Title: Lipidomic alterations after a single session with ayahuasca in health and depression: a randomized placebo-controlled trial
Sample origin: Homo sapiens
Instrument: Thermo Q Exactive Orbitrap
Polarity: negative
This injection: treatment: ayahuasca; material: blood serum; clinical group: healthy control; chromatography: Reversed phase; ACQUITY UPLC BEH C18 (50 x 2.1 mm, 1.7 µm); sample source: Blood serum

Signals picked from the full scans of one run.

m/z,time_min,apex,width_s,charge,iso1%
512.8383,7.84,8.4e4,26,-,-
333.1555,7.86,9.5e4,39,-,-
142.0121,7.86,8.5e4,19,-,-
408.8694,7.86,7.4e4,5,-,-
580.3625,7.87,2.0e5,12,1,38
275.0263,7.87,1.0e5,39,-,-
319.0338,7.87,9.4e4,16,-,-
403.3067,7.87,8.4e4,6,-,-
549.2591,7.87,7.9e4,6,-,-
465.3518,7.88,1.3e5,5,-,-
365.8884,7.88,1.1e5,10,-,-
129.0194,7.88,9.8e4,55,-,-
245.1032,7.88,9.4e4,11,-,-
227.0925,7.88,7.9e4,16,-,-
475.2541,7.88,7.9e4,5,-,-
330.9469,7.88,7.7e4,12,-,-
435.8609,7.89,8.0e4,23,-,-
149.0607,7.91,8.9e4,27,-,-
289.9087,7.92,9.8e4,28,-,-
407.1870,7.92,9.2e4,16,-,-
255.1238,7.92,7.5e4,15,-,-
111.0200,7.93,9.7e4,19,-,-
331.1763,7.93,9.0e4,13,-,-
418.9133,7.93,8.8e4,25,-,-
171.0663,7.93,8.4e4,29,-,-
301.1657,7.93,7.4e4,22,-,-
141.0115,7.94,2.9e5,13,-,-
387.2028,7.94,1.0e5,24,-,-
112.0016,7.94,9.6e4,10,-,-
572.8041,7.94,8.8e4,8,-,-
229.1080,7.94,8.5e4,77,-,-
356.9769,7.94,8.4e4,25,-,-
465.5702,7.97,1.3e5,9,-,-
257.1031,7.97,1.0e5,30,-,-
298.1565,7.97,9.7e4,8,-,-
483.3102,7.97,9.5e4,4,-,-
452.0728,7.98,1.1e5,17,-,-
568.2261,7.98,1.0e5,23,-,-
173.0455,7.98,9.6e4,48,-,-
624.2359,7.99,1.9e5,38,-,-
256.9194,7.99,8.2e4,7,-,-
393.9045,8.00,1.1e5,16,-,-
257.1394,8.02,1.7e5,17,-,-
341.1958,8.02,1.0e5,19,-,-
259.1188,8.02,1.0e5,6,-,-
415.1974,8.02,9.8e4,7,-,-
534.8218,8.02,9.1e4,6,-,-
283.1917,8.02,8.4e4,27,-,-
139.0230,8.02,7.5e4,12,-,-
503.2860,8.03,1.0e5,7,-,-
200.9452,8.03,9.6e4,7,-,-
127.0765,8.03,9.3e4,19,-,-
127.9965,8.03,8.3e4,7,-,-
289.9087,8.03,7.3e4,4,-,-
259.1549,8.04,1.1e5,4,-,-
625.2377,8.04,9.3e4,9,-,-
234.9757,8.04,8.3e4,7,-,-
175.0976,8.05,1.1e5,5,-,-
216.0044,8.05,1.1e5,36,-,-
440.2503,8.05,1.0e5,4,-,-
417.3396,8.05,9.9e4,17,-,-
378.0588,8.05,9.3e4,6,-,-
287.0447,8.05,9.2e4,12,-,-
599.2153,8.05,8.7e4,5,-,-
211.1339,8.07,1.8e5,11,-,-
549.2595,8.07,1.2e5,6,-,-
183.0330,8.07,1.0e5,21,-,-
186.1135,8.07,1.0e5,48,-,-
192.1394,8.07,9.1e4,28,-,-
169.0170,8.07,8.1e4,31,-,-
182.9886,8.07,7.5e4,28,-,-
762.5852,8.08,4.3e5,34,-,-
597.2178,8.08,2.1e5,22,-,-
468.2467,8.08,1.9e5,6,-,-
371.1705,8.08,1.2e5,12,-,-
778.5865,8.08,1.2e5,16,-,-
474.8531,8.08,1.2e5,29,-,-
178.0954,8.08,1.0e5,69,-,-
243.1601,8.08,1.0e5,32,-,-
403.1969,8.08,9.8e4,32,-,-
125.0431,8.08,9.3e4,8,-,-
418.9674,8.08,8.2e4,5,-,-
465.5818,8.09,2.0e5,7,1,38
485.2132,8.09,1.6e5,9,-,-
331.1398,8.09,1.5e5,20,-,-
660.5535,8.09,1.5e5,20,1,58
843.5843,8.09,1.3e5,8,-,-
681.5778,8.09,1.2e5,5,-,-
389.1819,8.09,9.4e4,16,-,-
408.8691,8.09,8.9e4,10,-,-
229.1080,8.09,8.5e4,4,-,-
466.0437,8.09,8.4e4,7,-,-
357.1918,8.10,1.3e5,21,-,-
538.9988,8.10,1.2e5,18,-,-
203.9826,8.10,1.1e5,14,-,-
224.0234,8.10,1.0e5,17,-,-
301.0776,8.10,9.2e4,39,-,-
183.0047,8.10,7.8e4,13,-,-
394.9809,8.10,7.7e4,7,-,-
845.6114,8.12,4.2e5,52,-,-
465.0491,8.12,1.6e5,5,-,-
598.2192,8.12,1.3e5,14,-,-
157.0058,8.12,1.2e5,8,-,-
685.6005,8.12,1.0e5,11,-,-
529.2689,8.12,9.0e4,9,-,-
100.9336,8.12,8.9e4,18,-,-
567.2244,8.13,2.6e5,32,-,-
178.1238,8.13,1.2e5,23,-,-
187.1340,8.13,1.0e5,22,-,-
116.0799,8.13,9.4e4,9,-,-
471.2611,8.13,9.2e4,9,-,-
548.2577,8.14,3.0e5,36,-,-
248.0801,8.14,1.6e5,26,-,-
569.2225,8.14,1.5e5,21,-,-
763.5874,8.14,1.4e5,24,-,-
361.1867,8.14,1.0e5,12,-,-
141.0250,8.14,9.2e4,6,-,-
473.2822,8.14,8.8e4,7,-,-
202.0296,8.15,1.8e5,10,-,-
200.1737,8.15,1.5e5,38,-,-
314.9805,8.15,1.2e5,4,-,-
285.2073,8.15,1.1e5,26,-,-
495.3176,8.15,1.0e5,6,-,-
487.2095,8.15,9.9e4,10,-,-
271.2282,8.16,1.5e5,31,-,-
141.0616,8.18,1.6e5,23,-,-
495.3361,8.18,1.5e5,16,-,-
280.2363,8.18,1.5e5,39,-,-
360.9769,8.18,1.3e5,9,-,-
227.1290,8.18,1.3e5,8,-,-
287.0446,8.18,1.2e5,3,-,-
255.9490,8.18,1.1e5,11,-,-
217.0878,8.18,1.1e5,26,-,-
516.3009,8.18,9.9e4,7,-,-
313.2384,8.19,1.2e5,34,-,-
390.9143,8.19,1.0e5,7,-,-
599.2150,8.19,1.0e5,6,-,-
147.9630,8.20,1.1e5,6,-,-
621.2988,8.20,1.0e5,7,-,-
395.3533,8.20,8.5e4,6,-,-
112.0016,8.21,1.3e5,21,-,-
563.2733,8.23,2.0e5,6,-,-
557.2981,8.23,1.5e5,5,-,-
461.2401,8.23,1.3e5,18,-,-
681.5786,8.23,1.2e5,7,-,-
256.9461,8.23,1.1e5,15,-,-
298.2467,8.23,1.0e5,10,-,-
403.3075,8.23,1.0e5,10,-,-
621.2618,8.23,9.4e4,7,-,-
136.0165,8.23,9.0e4,4,-,-
857.5185,8.24,3.9e5,6,1,58
141.0112,8.24,2.9e5,24,-,-
379.2521,8.24,2.2e5,29,-,-
213.0153,8.24,1.6e5,15,-,-
448.2913,8.24,1.1e5,9,-,-
173.0455,8.24,1.1e5,8,-,-
403.1969,8.24,1.0e5,5,-,-
371.1704,8.24,9.4e4,11,-,-
833.5187,8.25,4.4e5,5,1,60
465.5741,8.25,3.3e5,12,1,41
217.0138,8.25,2.5e5,10,-,-
588.3067,8.25,1.6e5,8,-,-
375.2027,8.25,1.5e5,12,-,-
595.2760,8.25,1.5e5,13,-,-
345.1554,8.25,1.3e5,36,-,-
203.0294,8.25,1.3e5,10,-,-
359.2080,8.25,1.2e5,10,-,-
302.9988,8.25,1.1e5,19,-,-
403.2330,8.25,9.9e4,8,-,-
253.2174,8.26,2.3e5,67,-,-
243.1600,8.26,1.6e5,15,-,-
301.1658,8.26,1.2e5,7,-,-
478.9320,8.26,1.1e5,8,-,-
671.2956,8.26,1.1e5,7,-,-
407.1864,8.26,9.9e4,4,-,-
520.2413,8.28,4.7e5,81,-,-
479.2869,8.28,1.1e5,3,-,-
200.9453,8.28,1.1e5,10,-,-
193.0869,8.28,9.0e4,8,-,-
271.1914,8.28,8.8e4,5,-,-
276.9432,8.28,8.8e4,4,-,-
137.0275,8.29,4.6e5,38,-,-
228.2050,8.29,2.4e5,68,-,-
172.1424,8.29,2.3e5,60,-,-
351.2205,8.29,1.9e5,27,-,-
359.1710,8.29,1.7e5,39,-,-
438.2779,8.29,1.5e5,33,-,-
319.0336,8.29,1.3e5,12,-,-
217.0129,8.30,2.5e5,7,-,-
396.9835,8.30,2.0e5,10,-,-
431.2280,8.30,1.9e5,39,-,-
446.2605,8.30,1.4e5,14,-,-
474.8533,8.30,1.2e5,13,-,-
267.2331,8.31,1.8e5,33,-,-
415.2329,8.31,1.7e5,17,-,-
532.2868,8.31,1.5e5,15,-,-
239.1288,8.31,1.5e5,29,-,-
516.9349,8.31,1.3e5,7,-,-
299.1863,8.31,1.2e5,7,-,-
158.9889,8.31,1.0e5,10,-,-
466.4331,8.32,2.8e5,15,-,-
180.0666,8.32,2.0e5,39,-,-
563.2807,8.32,1.7e5,9,-,-
178.0954,8.32,1.5e5,5,-,-
495.3177,8.32,1.3e5,7,-,-
241.1808,8.32,1.0e5,43,-,-
140.9718,8.34,1.6e5,38,-,-
257.1032,8.34,1.3e5,11,-,-
597.2546,8.34,1.2e5,7,-,-
535.4719,8.34,1.2e5,6,-,-
687.5414,8.34,1.2e5,11,-,-
779.5887,8.34,1.1e5,10,-,-
327.2539,8.34,1.1e5,38,-,-
227.0924,8.34,1.1e5,3,-,-
255.1239,8.34,1.1e5,10,-,-
149.0606,8.34,9.5e4,7,-,-
466.3375,8.35,2.3e5,3,-,-
449.0988,8.35,1.4e5,27,-,-
459.2614,8.35,1.3e5,6,-,-
306.0265,8.35,1.2e5,6,-,-
182.9884,8.35,1.0e5,5,-,-
217.0131,8.36,3.0e5,17,-,-
445.2660,8.36,2.8e5,9,-,-
268.9014,8.36,1.6e5,8,-,-
343.1760,8.36,1.4e5,13,-,-
291.0074,8.36,1.2e5,6,-,-
227.1290,8.36,1.2e5,23,-,-
285.1342,8.36,1.1e5,4,-,-
285.0266,8.37,2.2e5,12,-,-
194.9886,8.37,1.7e5,9,-,-
778.5864,8.37,1.6e5,8,-,-
285.2073,8.37,1.2e5,18,-,-
442.9796,8.37,1.1e5,6,-,-
209.0042,8.37,1.1e5,18,-,-
203.9908,8.38,1.6e5,11,-,-
883.5348,8.38,1.5e5,11,-,-
301.0107,8.38,1.3e5,10,-,-
354.0142,8.38,1.2e5,12,-,-
203.0291,8.38,1.2e5,8,-,-
408.2865,8.38,1.2e5,5,-,-
127.0401,8.38,1.1e5,4,-,-
301.0775,8.38,1.0e5,7,-,-
403.1965,8.38,9.6e4,5,-,-
465.5817,8.40,3.3e5,14,-,-
565.2676,8.40,1.9e5,15,-,-
640.2650,8.40,1.6e5,15,-,-
358.9457,8.40,1.6e5,12,-,-
225.1133,8.40,1.6e5,5,-,-
157.0506,8.41,1.4e5,9,-,-
537.4877,8.42,2.2e5,23,-,-
625.2867,8.42,2.1e5,23,-,-
377.0035,8.42,1.9e5,20,-,-
717.4630,8.42,1.9e5,13,-,-
216.9181,8.42,1.9e5,41,-,-
446.2607,8.42,1.7e5,10,-,-
437.0254,8.42,1.7e5,15,-,-
449.0989,8.42,1.5e5,15,-,-
173.0455,8.42,1.4e5,7,-,-
125.0431,8.42,1.1e5,15,-,-
461.2400,8.42,9.4e4,5,-,-
337.2360,8.43,4.3e5,37,-,-
563.2350,8.43,2.8e5,5,-,-
446.2463,8.43,2.5e5,5,-,-
859.5325,8.43,2.4e5,6,-,-
360.9773,8.43,2.0e5,12,-,-
466.3538,8.43,1.9e5,15,-,-
215.1290,8.43,1.7e5,16,-,-
551.3434,8.43,1.5e5,10,-,-
165.0408,8.43,1.5e5,4,-,-
122.0329,8.43,1.4e5,18,-,-
473.2818,8.43,1.2e5,11,-,-
411.3483,8.45,2.0e5,20,-,-
568.3618,8.45,2.0e5,10,-,-
227.1653,8.45,1.9e5,6,-,-
525.2500,8.45,1.8e5,5,-,-
217.1081,8.45,1.5e5,22,-,-
625.2349,8.45,1.3e5,5,-,-
163.0400,8.45,1.2e5,13,-,-
134.8651,8.46,1.2e5,9,-,-
467.3434,8.46,1.0e5,8,-,-
149.0607,8.46,9.9e4,4,-,-
330.8928,8.47,1.9e5,22,-,-
196.9943,8.47,1.8e5,17,-,-
509.3505,8.47,1.7e5,9,-,-
173.1182,8.47,1.3e5,7,-,-
323.2204,8.47,9.7e4,15,-,-
283.1551,8.47,9.6e4,7,-,-
187.0976,8.48,2.4e5,21,-,-
532.2865,8.48,2.1e5,18,-,-
567.2242,8.48,1.8e5,16,-,-
141.0614,8.48,1.8e5,20,-,-
485.2134,8.48,1.7e5,7,-,-
593.5153,8.48,1.7e5,10,-,-
442.9794,8.48,1.4e5,3,-,-
312.2988,8.48,1.2e5,4,-,-
387.3294,8.48,1.1e5,3,-,-
141.0116,8.49,3.3e5,26,-,-
144.1110,8.49,2.4e5,45,-,-
701.4636,8.49,1.9e5,3,-,-
248.0800,8.49,1.9e5,13,-,-
141.0244,8.49,1.6e5,22,-,-
551.4664,8.49,1.3e5,6,-,-
691.3384,8.49,1.2e5,8,-,-
178.0955,8.49,1.1e5,9,-,-
681.5784,8.50,1.5e5,7,-,-
113.0608,8.50,1.4e5,10,-,-
794.5715,8.50,1.4e5,8,-,-
201.0769,8.50,1.4e5,18,-,-
320.9974,8.50,1.3e5,4,-,-
245.1033,8.50,8.3e4,5,-,-
291.0077,8.52,1.7e5,31,-,-
445.3521,8.52,1.6e5,3,-,-
453.3939,8.52,1.4e5,12,-,-
407.1863,8.52,1.3e5,14,-,-
302.9987,8.52,9.9e4,4,-,-
423.3841,8.53,3.7e5,24,-,-
407.2652,8.53,3.1e5,23,-,-
224.0233,8.53,1.5e5,26,-,-
535.4717,8.53,1.4e5,8,-,-
127.0400,8.53,1.3e5,5,-,-
605.2508,8.53,1.2e5,7,-,-
465.0327,8.54,3.8e5,8,-,-
487.2897,8.54,3.3e5,54,-,-
465.2351,8.54,1.9e5,7,-,-
243.1238,8.54,1.7e5,20,-,-
137.0273,8.55,3.5e5,4,-,-
855.5923,8.55,2.4e5,17,-,-
675.5414,8.55,1.8e5,6,-,-
282.2522,8.55,1.8e5,54,-,-
203.9908,8.55,1.6e5,23,-,-
259.1554,8.55,1.5e5,29,-,-
364.9856,8.55,1.2e5,17,-,-
840.5761,8.57,3.0e5,36,-,-
463.2931,8.57,2.1e5,30,-,-
168.0302,8.57,2.1e5,48,-,-
274.9620,8.57,1.5e5,20,-,-
200.9451,8.57,1.4e5,9,-,-
257.2395,8.57,1.4e5,14,-,-
647.5114,8.58,2.2e5,43,-,-
377.0036,8.58,1.9e5,7,-,-
301.1658,8.58,1.6e5,7,-,-
745.4939,8.58,1.5e5,11,-,-
405.2133,8.58,1.3e5,7,-,-
224.9929,8.58,1.3e5,5,-,-
255.1240,8.58,1.2e5,8,-,-
163.0400,8.58,1.1e5,10,-,-
126.9050,8.59,2.0e5,39,-,-
517.3021,8.59,1.9e5,12,-,-
123.9020,8.59,1.9e5,6,-,-
192.1394,8.59,1.8e5,9,-,-
484.3132,8.59,1.4e5,12,-,-
156.9442,8.59,1.3e5,6,-,-
460.3305,8.60,3.4e5,14,-,-
271.2282,8.60,1.7e5,15,-,-
149.0095,8.60,1.4e5,8,-,-
306.0267,8.60,1.4e5,8,-,-
173.0819,8.60,1.4e5,12,-,-
766.2877,8.60,1.3e5,7,-,-
801.2631,8.60,1.3e5,8,-,-
659.5498,8.62,3.3e5,26,1,63
285.2709,8.62,2.3e5,25,-,-
778.5867,8.62,1.8e5,11,-,-
375.1664,8.62,1.7e5,6,-,-
425.3645,8.62,1.3e5,4,-,-
257.2122,8.62,1.1e5,7,-,-
497.3158,8.63,2.8e5,30,-,-
731.4774,8.63,2.2e5,39,-,-
466.0440,8.63,2.0e5,22,-,-
401.2186,8.63,1.9e5,39,-,-
140.9723,8.63,1.8e5,75,-,-
329.1605,8.63,1.7e5,17,-,-
441.0185,8.63,1.7e5,19,-,-
593.5157,8.63,1.5e5,7,-,-
487.2093,8.63,1.5e5,11,-,-
298.1568,8.63,1.3e5,10,-,-
194.9887,8.63,1.2e5,12,-,-
387.0259,8.64,3.7e5,52,-,-
125.0971,8.64,1.8e5,38,-,-
378.0590,8.64,1.5e5,9,-,-
519.3495,8.65,1.7e5,8,-,-
255.9489,8.65,1.7e5,7,-,-
302.9988,8.65,1.3e5,5,-,-
835.5354,8.66,3.2e5,6,-,-
141.0113,8.66,3.2e5,23,-,-
421.3091,8.66,2.9e5,4,-,-
300.2627,8.66,2.2e5,16,-,-
415.2330,8.66,1.9e5,7,-,-
270.2523,8.66,1.6e5,39,-,-
126.9050,8.68,1.9e5,9,-,-
248.0800,8.68,1.6e5,4,-,-
213.0155,8.68,1.4e5,8,-,-
200.1738,8.68,1.4e5,8,-,-
173.0455,8.68,1.0e5,5,-,-
203.0295,8.69,2.0e5,19,-,-
479.3058,8.69,1.9e5,18,-,-
371.2080,8.69,1.8e5,10,-,-
243.1238,8.69,1.8e5,7,-,-
418.9138,8.69,1.6e5,27,-,-
345.1554,8.69,1.6e5,26,-,-
127.0400,8.69,1.5e5,17,-,-
